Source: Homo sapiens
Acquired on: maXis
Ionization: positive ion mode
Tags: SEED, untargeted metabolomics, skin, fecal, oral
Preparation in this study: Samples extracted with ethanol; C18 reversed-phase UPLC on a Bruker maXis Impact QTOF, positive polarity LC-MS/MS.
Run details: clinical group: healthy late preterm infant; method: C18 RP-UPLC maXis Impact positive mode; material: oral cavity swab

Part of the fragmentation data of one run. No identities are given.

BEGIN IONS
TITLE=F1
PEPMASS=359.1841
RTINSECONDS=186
97.068 50
105.037 678
106.044 47
125.065 97
133.064 44
133.108 46
137.062 128
147.082 48
149.063 128
151.078 51
161.063 120
161.102 54
163.081 999
164.080 120
175.078 43
181.057 45
189.097 163
197.048 42
199.071 288
203.064 69
215.065 134
217.081 713
233.078 183
235.094 777
236.094 82
251.080 41
253.134 42
357.161 44
357.198 48
END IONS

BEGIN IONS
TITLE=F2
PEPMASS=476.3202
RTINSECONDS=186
87.046 41
89.063 864
90.067 62
107.076 41
133.090 999
134.093 43
177.117 342
181.053 80
233.085 45
265.154 52
267.165 72
459.292 146
END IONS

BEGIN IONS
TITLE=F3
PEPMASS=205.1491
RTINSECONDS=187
67.057 44
79.058 104
81.074 224
85.033 66
93.072 75
95.052 42
95.089 317
96.093 41
97.068 999
99.082 45
105.039 56
115.059 60
123.083 110
141.095 228
END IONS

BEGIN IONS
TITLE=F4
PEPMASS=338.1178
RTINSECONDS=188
95.054 154
99.047 195
105.035 207
114.070 209
163.126 150
177.145 441
181.058 258
215.029 154
274.160 162
277.199 882
302.158 302
305.196 246
320.168 152
323.205 999
336.225 176
338.120 992
END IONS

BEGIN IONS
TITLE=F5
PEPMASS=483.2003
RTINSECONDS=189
85.031 62
103.043 41
127.045 136
145.056 58
149.065 73
151.043 254
175.080 185
179.091 41
187.080 126
190.069 56
191.074 42
192.084 42
197.018 50
204.088 48
205.093 646
206.096 74
207.108 415
208.111 103
219.109 178
220.112 60
221.125 59
225.096 65
231.108 51
233.122 41
249.120 47
257.119 55
259.099 49
265.114 44
265.153 59
275.097 43
281.144 108
283.157 55
285.122 69
303.132 84
481.215 76
481.275 999
END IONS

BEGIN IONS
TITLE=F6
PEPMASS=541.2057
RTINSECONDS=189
151.045 79
155.080 56
167.074 83
169.049 53
181.055 272
193.092 88
195.106 71
215.031 69
219.108 74
234.090 133
235.098 62
257.077 64
265.113 91
267.163 65
281.143 793
282.149 153
283.158 229
284.167 65
287.091 68
291.121 63
297.174 69
299.145 68
301.169 84
315.122 54
329.093 148
337.114 670
338.119 162
397.160 102
479.208 215
480.205 51
481.175 75
539.273 92
541.207 999
END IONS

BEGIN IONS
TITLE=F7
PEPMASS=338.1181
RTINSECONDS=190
99.048 366
105.036 449
137.101 307
148.082 287
163.087 276
181.053 683
197.018 593
215.030 423
247.087 310
277.199 287
320.170 556
323.203 530
338.121 999
END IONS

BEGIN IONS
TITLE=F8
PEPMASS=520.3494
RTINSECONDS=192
89.063 683
90.067 45
131.076 44
133.090 999
134.093 82
175.102 46
177.117 417
181.055 45
219.107 83
221.146 93
265.149 48
267.163 69
281.144 84
291.130 70
337.115 146
503.322 198
504.323 47
END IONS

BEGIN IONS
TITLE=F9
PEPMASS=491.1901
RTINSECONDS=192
97.033 52
99.050 63
103.042 126
105.038 85
109.031 44
127.043 223
145.054 138
145.090 83
149.064 92
151.044 52
153.060 280
153.133 78
154.069 124
155.075 47
181.055 112
185.087 999
186.089 126
194.061 62
209.085 58
220.079 50
227.100 55
233.088 84
237.097 50
247.098 142
249.119 80
251.132 102
261.116 97
265.113 126
265.149 296
266.152 49
267.168 250
275.099 70
277.130 80
281.144 55
283.159 45
295.146 63
END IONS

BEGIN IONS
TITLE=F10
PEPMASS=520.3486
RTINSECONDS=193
87.049 65
89.063 800
90.065 47
133.090 999
134.095 78
151.044 63
177.117 297
219.110 66
221.146 78
265.115 40
265.151 69
268.088 43
277.113 50
283.178 46
291.129 85
293.148 67
295.159 72
337.115 179
503.324 196
504.325 70
END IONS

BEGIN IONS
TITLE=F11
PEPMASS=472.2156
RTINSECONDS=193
157.080 17
158.089 36
171.096 63
181.055 26
261.119 21
390.241 51
408.253 41
409.258 19
426.205 24
454.206 410
455.208 101
456.203 30
472.216 999
END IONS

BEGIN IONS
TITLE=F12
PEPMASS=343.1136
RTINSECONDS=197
105.037 190
140.051 111
153.059 67
155.075 42
163.080 173
181.055 999
182.058 81
341.204 51
END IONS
